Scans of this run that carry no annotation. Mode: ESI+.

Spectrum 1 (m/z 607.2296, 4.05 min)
S (33-100%): [242.080; 349.140]
M (8-33%): [175.037; 207.064; 243.082; 350.145; 381.095]
W (0-8%): [135.118; 150.090; 153.018; 161.130; 167.069; 173.082; 177.053; 191.070; 200.069; 208.066; 227.053; 243.130; 243.170; 277.141; 281.081; 286.075; 299.092; 301.076; 305.248; 345.237; 346.240; 347.243; 351.143; 355.119; 382.096; 491.660; 516.269; 592.204; 605.181]

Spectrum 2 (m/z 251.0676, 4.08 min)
S (33-100%): [251.066]
W (0-8%): [100.083; 107.082; 117.056; 135.015; 139.113; 141.063; 145.048; 171.038; 178.060; 195.063; 205.191; 220.041; 234.080; 238.084; 241.058; 249.112; 249.151]

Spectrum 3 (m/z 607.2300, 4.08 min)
S (33-100%): [349.139]
M (8-33%): [242.080; 346.244; 350.143]
W (0-8%): [125.059; 137.060; 157.099; 185.135; 187.140; 191.085; 211.151; 213.050; 227.057; 227.186; 229.087; 237.168; 243.173; 244.175; 251.064; 281.073; 282.087; 295.116; 301.080; 302.136; 340.117; 345.241; 349.223; 351.084; 351.214; 424.256; 441.257; 466.293; 483.309; 501.324; 515.269; 605.268]

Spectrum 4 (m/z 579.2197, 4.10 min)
S (33-100%): [295.109; 313.118; 349.141]
M (8-33%): [177.056; 244.062; 253.097; 267.112; 314.120; 331.127; 350.144; 351.088; 351.140; 351.215; 352.215; 475.174; 579.225]
W (0-8%): [145.030; 151.037; 180.081; 227.118; 231.050; 243.095; 245.059; 251.065; 254.102; 259.097; 265.156; 268.119; 271.105; 272.058; 307.179; 422.127; 448.102; 476.169; 477.193; 561.202]

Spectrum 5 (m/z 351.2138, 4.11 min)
S (33-100%): [351.214]
M (8-33%): [349.142]
W (0-8%): [111.084; 189.092; 207.063; 273.064; 275.203; 276.087; 280.056; 310.669]

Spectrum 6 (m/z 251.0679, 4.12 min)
S (33-100%): [251.064]
M (8-33%): [143.092; 190.085; 213.076]
W (0-8%): [86.034; 97.080; 147.037; 159.070; 196.117; 204.073; 249.183]

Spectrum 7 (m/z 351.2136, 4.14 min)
S (33-100%): [349.144; 351.213]
W (0-8%): [81.069; 93.076; 109.024; 117.067; 121.097; 143.084; 151.071; 164.127; 173.133; 177.121; 179.041; 181.046; 205.085; 207.068; 207.101; 209.051; 232.785; 247.213; 251.178; 258.063; 263.061; 288.191; 289.149; 292.116; 306.071; 307.205; 308.071; 320.667; 322.098; 324.159; 333.211; 339.120; 349.075; 349.224]

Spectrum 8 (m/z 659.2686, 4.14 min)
S (33-100%): [159.079; 161.057; 165.091; 175.076; 179.084; 191.098; 205.123; 215.103; 244.058; 285.125; 287.088; 461.325; 555.249; 599.245; 657.247; 659.267]
M (8-33%): [129.067; 147.078; 157.097; 162.058; 167.071; 173.090; 232.129; 235.116; 247.106; 251.143; 258.074; 272.055; 275.143; 314.059; 315.136; 323.128; 364.198; 410.191; 416.217; 581.235]

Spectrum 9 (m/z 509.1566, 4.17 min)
S (33-100%): [251.067; 281.078]
M (8-33%): [252.073; 269.075; 282.080; 299.087]
W (0-8%): [95.086; 119.086; 121.065; 177.055; 177.163; 179.073; 189.057; 191.062; 211.079; 253.064; 258.070; 259.029; 261.108; 267.142; 270.080; 272.073; 283.085; 286.044; 289.054; 293.147; 300.095; 317.106; 326.135; 362.053; 378.114; 455.301; 474.024; 484.250; 489.282; 507.218]

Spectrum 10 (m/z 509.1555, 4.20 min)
S (33-100%): [251.067; 281.079]
M (8-33%): [269.076; 282.082; 299.092; 507.217]
W (0-8%): [147.111; 149.095; 229.086; 230.074; 239.024; 245.066; 246.156; 252.073; 259.095; 265.083; 266.054; 280.145; 280.876; 281.033; 281.146; 285.050; 292.215; 298.100; 300.100; 303.211; 309.288; 322.112; 395.117; 401.109; 410.242; 412.152; 463.232; 467.243; 501.181; 507.359]

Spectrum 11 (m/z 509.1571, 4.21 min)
S (33-100%): [251.069; 281.078]
M (8-33%): [282.080; 299.087; 507.217]
W (0-8%): [109.102; 137.065; 143.093; 145.070; 167.071; 177.056; 185.114; 189.059; 203.144; 220.120; 229.089; 239.052; 252.069; 253.078; 259.094; 260.104; 265.089; 269.069; 270.079; 281.021; 283.089; 300.091; 302.185; 339.172; 347.095; 366.055; 397.168; 401.149; 463.229; 467.249; 506.211]

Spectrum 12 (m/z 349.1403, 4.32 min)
S (33-100%): [333.085; 349.139]
M (8-33%): [233.191; 300.046; 318.059]
W (0-8%): [93.068; 97.067; 116.069; 118.951; 121.029; 136.085; 140.987; 141.068; 198.056; 217.157; 224.047; 229.046; 230.044; 234.198; 242.042; 254.045; 261.021; 272.051; 275.033; 277.053; 297.053; 303.041; 310.071; 314.138; 315.072; 316.091; 317.164; 319.061; 332.069; 334.076; 347.189]

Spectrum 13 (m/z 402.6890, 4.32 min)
S (33-100%): [402.689]
M (8-33%): [130.065]
W (0-8%): [123.043; 136.118; 137.063; 167.040; 172.083; 180.080; 188.065; 217.094; 229.078; 249.106; 263.143; 266.119; 269.186; 277.125; 280.029; 287.060; 293.058; 299.182; 307.138; 311.095; 315.149; 336.127; 338.152; 353.152; 353.171; 353.671; 359.677; 362.181; 375.199; 377.112; 383.167; 388.193; 393.676; 400.161]

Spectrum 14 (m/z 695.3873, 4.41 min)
S (33-100%): [172.116; 177.056; 229.082; 355.175; 695.393]
M (8-33%): [145.098; 147.042; 147.067; 159.091; 165.121; 173.095; 175.039; 207.063; 221.092; 226.167; 247.130; 256.141; 284.139; 304.081; 312.240; 356.178; 366.090; 384.201; 403.239; 426.134; 429.300; 483.239; 515.857; 562.176; 589.333; 596.354; 611.219; 692.227; 692.327; 693.238; 693.400]

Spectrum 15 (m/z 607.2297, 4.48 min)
S (33-100%): [349.141]
M (8-33%): [338.139; 345.240; 350.144; 356.147]
W (0-8%): [81.030; 125.058; 151.070; 157.099; 175.072; 243.168; 244.174; 250.047; 258.053; 258.074; 270.077; 281.078; 281.172; 284.088; 308.088; 323.106; 338.092; 339.142; 340.163; 346.247; 347.248; 351.140; 353.225; 357.153; 381.250; 390.172; 422.127; 487.660; 604.201; 604.292; 605.203]

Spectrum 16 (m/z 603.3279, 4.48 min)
S (33-100%): [338.138; 345.242; 349.141]
M (8-33%): [81.030; 125.055; 243.171; 244.180; 258.074; 259.094; 270.074; 271.089; 281.074; 282.077; 327.158; 339.141; 346.246; 350.140; 356.151; 357.152]
W (0-8%): [121.098; 149.129; 151.041; 177.057; 183.095; 199.104; 211.077; 255.140; 280.137; 309.091; 323.110; 328.190; 343.222; 345.199; 424.190; 439.173; 467.314]

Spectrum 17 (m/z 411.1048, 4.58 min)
S (33-100%): [117.033; 123.039; 130.053; 141.020; 152.043; 155.039; 160.988; 164.076; 169.066; 175.114; 203.029; 219.065; 222.120; 223.096; 229.088; 237.098; 246.084; 257.112; 259.102; 266.051; 285.040; 299.196; 311.090; 317.151; 322.151; 325.026; 349.162; 362.184; 366.144; 381.056; 382.080; 392.114; 393.127; 396.086; 409.149; 409.218]

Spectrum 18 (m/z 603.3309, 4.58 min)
S (33-100%): [345.241; 349.139]
M (8-33%): [81.031; 125.057; 243.173; 327.158; 346.245; 350.143]
W (0-8%): [100.047; 147.118; 167.073; 179.070; 213.057; 223.132; 231.068; 255.135; 259.097; 261.180; 265.159; 266.070; 272.091; 273.056; 281.078; 305.087; 324.197; 328.165; 343.229; 347.188; 363.257; 378.068; 439.195; 479.317; 491.175; 498.186; 593.218; 600.225]

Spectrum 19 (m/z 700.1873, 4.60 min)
S (33-100%): [229.086]
M (8-33%): [230.090; 244.059; 272.055; 700.187]
W (0-8%): [159.043; 173.056; 175.039; 176.043; 187.039; 187.072; 187.148; 201.050; 201.128; 207.063; 211.076; 213.052; 214.061; 215.065; 225.086; 231.088; 245.065; 251.164; 259.095; 273.061; 274.058; 289.097; 413.190; 434.122; 435.130; 452.132; 453.138; 495.202; 656.199; 657.191; 698.404]

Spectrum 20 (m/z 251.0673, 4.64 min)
S (33-100%): [251.068]
M (8-33%): [129.077; 166.085; 167.037; 195.067; 195.096; 217.193; 233.118; 236.131]
W (0-8%): [217.161; 233.147]

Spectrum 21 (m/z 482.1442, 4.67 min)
S (33-100%): [244.059; 251.068; 272.055; 482.145]
M (8-33%): [245.062; 252.072; 259.098; 269.079; 273.057]
W (0-8%): [136.064; 159.083; 160.080; 177.050; 179.040; 187.072; 227.068; 228.065; 229.050; 229.084; 245.161; 253.085; 270.082; 274.061; 295.174; 301.066; 327.174; 337.102; 361.222; 381.698; 431.663; 441.205; 451.725; 464.137; 467.113; 473.229; 480.161]

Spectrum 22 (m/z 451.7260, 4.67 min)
S (33-100%): [451.726]
W (0-8%): [158.995; 165.126; 199.097; 212.089; 221.097; 223.095; 229.086; 230.086; 235.066; 248.070; 270.131; 275.128; 296.133; 297.142; 303.052; 310.149; 315.661; 316.167; 319.150; 326.160; 345.671; 346.169; 346.667; 352.678; 373.669; 381.182; 389.198; 402.201; 402.708; 403.206; 430.123; 437.132; 437.735; 438.228; 443.745]

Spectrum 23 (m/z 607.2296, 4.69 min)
S (33-100%): [349.143]
M (8-33%): [228.185; 281.079; 350.145; 447.238; 448.246]
W (0-8%): [81.030; 125.055; 136.084; 147.116; 161.132; 225.167; 227.188; 229.083; 243.171; 273.059; 285.111; 300.092; 301.070; 339.073; 343.224; 345.241; 346.243; 351.146; 354.097; 367.146; 377.246; 381.206; 395.258; 417.173; 491.153; 509.240; 545.274; 546.286; 599.257; 605.297]

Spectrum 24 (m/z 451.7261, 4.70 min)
S (33-100%): [451.727]
W (0-8%): [177.016; 198.112; 213.055; 221.099; 228.101; 261.114; 263.082; 266.132; 296.130; 297.148; 304.139; 310.139; 316.170; 323.133; 345.667; 346.169; 352.672; 353.677; 358.661; 366.181; 366.689; 381.201; 381.692; 388.201; 388.696; 389.205; 390.188; 402.206; 402.709; 423.176; 428.719; 429.221; 437.728; 438.230; 443.226]

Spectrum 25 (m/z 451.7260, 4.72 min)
S (33-100%): [451.726]
W (0-8%): [138.018; 226.084; 231.094; 255.078; 257.113; 258.141; 261.119; 267.133; 270.132; 279.117; 294.146; 304.158; 305.151; 310.149; 315.663; 345.669; 348.657; 350.658; 352.674; 358.664; 359.669; 377.701; 381.188; 381.693; 383.884; 388.193; 389.196; 396.214; 402.215; 409.694; 416.215; 428.724; 429.225; 437.729; 438.730]

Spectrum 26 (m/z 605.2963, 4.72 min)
S (33-100%): [228.186; 349.140; 447.237; 448.244]
M (8-33%): [131.084; 146.106; 169.099; 185.132; 195.117; 213.162; 223.110; 227.176; 327.159; 343.225; 344.234; 345.240; 423.256; 545.269; 546.279]
W (0-8%): [133.102; 161.097; 171.118; 175.110; 183.115; 197.131; 209.132; 237.162; 243.145; 335.207; 350.146; 377.247; 381.204; 382.204; 419.203; 441.255; 449.246]

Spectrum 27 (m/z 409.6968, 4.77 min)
S (33-100%): [409.697]
M (8-33%): [130.064]
W (0-8%): [75.047; 95.048; 131.066; 133.098; 153.071; 159.078; 170.994; 181.054; 183.095; 215.069; 229.085; 241.069; 250.046; 266.067; 273.104; 303.123; 305.202; 321.069; 337.948; 345.172; 347.170; 349.144; 351.086; 353.193; 360.190; 367.178; 374.174; 378.127; 379.126; 387.128; 388.154; 391.181; 402.709; 407.237]

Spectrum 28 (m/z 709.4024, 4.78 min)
S (33-100%): [256.143; 284.139; 709.404]
M (8-33%): [86.097; 125.072; 159.090; 167.102; 169.137; 197.129; 229.086; 251.067; 268.163; 269.074; 285.144; 285.196; 289.229; 369.227; 384.200; 397.220; 451.730; 468.275; 568.330; 596.317; 707.259]
W (0-8%): [126.075; 128.041; 131.050; 145.046; 219.113; 242.082; 271.091; 301.170; 326.184; 412.204; 483.319; 497.294]

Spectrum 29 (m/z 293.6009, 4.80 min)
S (33-100%): [251.069]
M (8-33%): [252.072; 260.101; 282.096]
W (0-8%): [110.031; 119.085; 123.117; 132.031; 134.062; 135.117; 151.075; 155.084; 156.090; 183.066; 191.100; 193.094; 195.074; 200.077; 205.007; 209.131; 212.156; 219.083; 219.118; 220.087; 223.121; 233.068; 242.085; 243.063; 243.110; 247.057; 248.081; 269.059; 276.108; 283.091; 287.114; 292.085]

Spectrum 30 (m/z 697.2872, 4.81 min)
S (33-100%): [229.087]
M (8-33%): [120.079; 134.094; 146.059; 230.090; 293.127; 474.202; 653.297; 654.302; 697.291]
W (0-8%): [118.063; 121.083; 161.057; 162.089; 167.073; 175.037; 178.088; 179.084; 180.099; 187.036; 206.080; 214.122; 223.083; 233.095; 236.109; 269.094; 281.163; 307.143; 309.125; 325.155; 326.158; 329.150; 333.118; 351.130; 385.198; 475.203]

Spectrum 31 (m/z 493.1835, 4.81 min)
S (33-100%): [493.186]
M (8-33%): [237.106; 244.061; 245.063; 245.114; 257.071; 265.084; 267.098; 272.056; 281.076]
W (0-8%): [98.978; 137.057; 161.021; 177.057; 180.073; 182.091; 201.160; 209.072; 210.063; 215.078; 247.933; 249.115; 251.060; 258.074; 259.098; 263.157; 273.056; 274.074; 286.075; 340.078; 386.107; 394.081; 404.199; 412.193; 428.112; 468.670]

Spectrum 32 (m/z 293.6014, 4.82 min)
S (33-100%): [251.066]
M (8-33%): [228.092; 252.076; 282.093]
W (0-8%): [80.058; 95.013; 121.102; 124.085; 136.016; 141.025; 148.050; 166.998; 175.075; 185.117; 187.037; 187.073; 191.105; 193.069; 196.205; 199.096; 212.068; 215.101; 219.168; 221.112; 229.089; 231.093; 233.119; 237.019; 237.085; 246.014; 248.078; 251.001; 253.072; 269.073; 273.086; 285.047]

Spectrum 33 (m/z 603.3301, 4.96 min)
S (33-100%): [345.241; 349.140]
M (8-33%): [81.030; 125.057; 243.171; 281.077; 327.154; 346.241; 350.143]
W (0-8%): [86.060; 133.094; 147.119; 149.140; 183.099; 229.084; 236.002; 237.162; 239.070; 244.174; 259.100; 263.198; 274.072; 277.048; 279.132; 279.194; 282.087; 300.086; 328.168; 343.227; 347.247; 376.150; 381.114; 386.110; 474.191; 537.205; 550.208]

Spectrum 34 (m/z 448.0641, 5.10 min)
S (33-100%): [194.009; 281.077]
M (8-33%): [195.011; 448.065]
W (0-8%): [88.075; 136.022; 165.977; 167.989; 196.006; 253.048; 255.055; 282.080; 283.079; 330.113]

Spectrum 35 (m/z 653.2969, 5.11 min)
S (33-100%): [146.059; 327.165; 425.121; 653.301]
M (8-33%): [107.083; 134.094; 165.021; 168.074; 172.046; 189.106; 190.103; 203.070; 223.097; 229.078; 232.126; 243.166; 259.042; 260.056; 293.123; 294.044; 315.094; 325.148; 333.112; 357.162; 376.076; 386.106; 389.141; 393.293; 393.716; 404.106; 407.177; 426.128; 474.215; 650.226; 651.327; 651.383]

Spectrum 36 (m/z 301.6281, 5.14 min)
S (33-100%): [244.056; 272.053; 287.079]
M (8-33%): [98.060; 127.086; 137.057; 176.040; 177.054; 181.048; 198.051; 204.085; 212.068; 227.132; 229.080; 230.091; 232.088; 248.127; 254.076; 255.100; 259.090; 265.068; 265.164; 269.067; 272.015; 273.061; 280.057; 281.077; 283.043; 288.082; 290.082; 293.106]
W (0-8%): [150.066; 167.007; 176.068; 181.974; 202.051]

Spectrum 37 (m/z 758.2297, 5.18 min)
S (33-100%): [258.073; 286.070; 758.230]
M (8-33%): [229.086; 242.078; 259.076; 272.089; 287.076; 612.175; 654.186; 672.188; 673.200]
W (0-8%): [109.101; 175.041; 186.057; 207.068; 211.090; 223.154; 229.187; 233.111; 243.053; 245.114; 259.104; 269.104; 270.074; 272.055; 273.097; 323.079; 334.143; 390.111; 473.235; 492.339; 536.734; 570.702; 636.172; 655.184]

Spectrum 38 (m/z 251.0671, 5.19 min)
S (33-100%): [251.068]
W (0-8%): [143.976; 151.043; 154.055; 192.109; 195.068; 203.024; 205.039; 206.089; 221.056; 228.954]

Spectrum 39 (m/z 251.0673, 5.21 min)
S (33-100%): [251.067]
M (8-33%): [200.131; 233.036; 241.048; 248.058]
W (0-8%): [88.016; 125.065; 155.081; 163.026; 182.817; 192.072; 217.114; 232.131; 233.196; 233.249; 237.081]

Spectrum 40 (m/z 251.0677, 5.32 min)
S (33-100%): [251.069]
M (8-33%): [193.081; 229.088]
W (0-8%): [119.092; 149.081; 161.022; 166.082; 167.097; 193.125; 196.077; 199.149; 220.062; 226.924; 249.157]

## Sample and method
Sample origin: Citrus sinensis
Instrument: maXis 4G
Study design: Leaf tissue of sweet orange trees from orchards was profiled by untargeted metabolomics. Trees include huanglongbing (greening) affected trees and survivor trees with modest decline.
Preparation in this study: Leaves extracted with ethanol; LC-MS on a maXis 4G QTOF mass spectrometer.
Sample: material: leaf; extract: ethanol; method: maXis 4G LC-MS
Data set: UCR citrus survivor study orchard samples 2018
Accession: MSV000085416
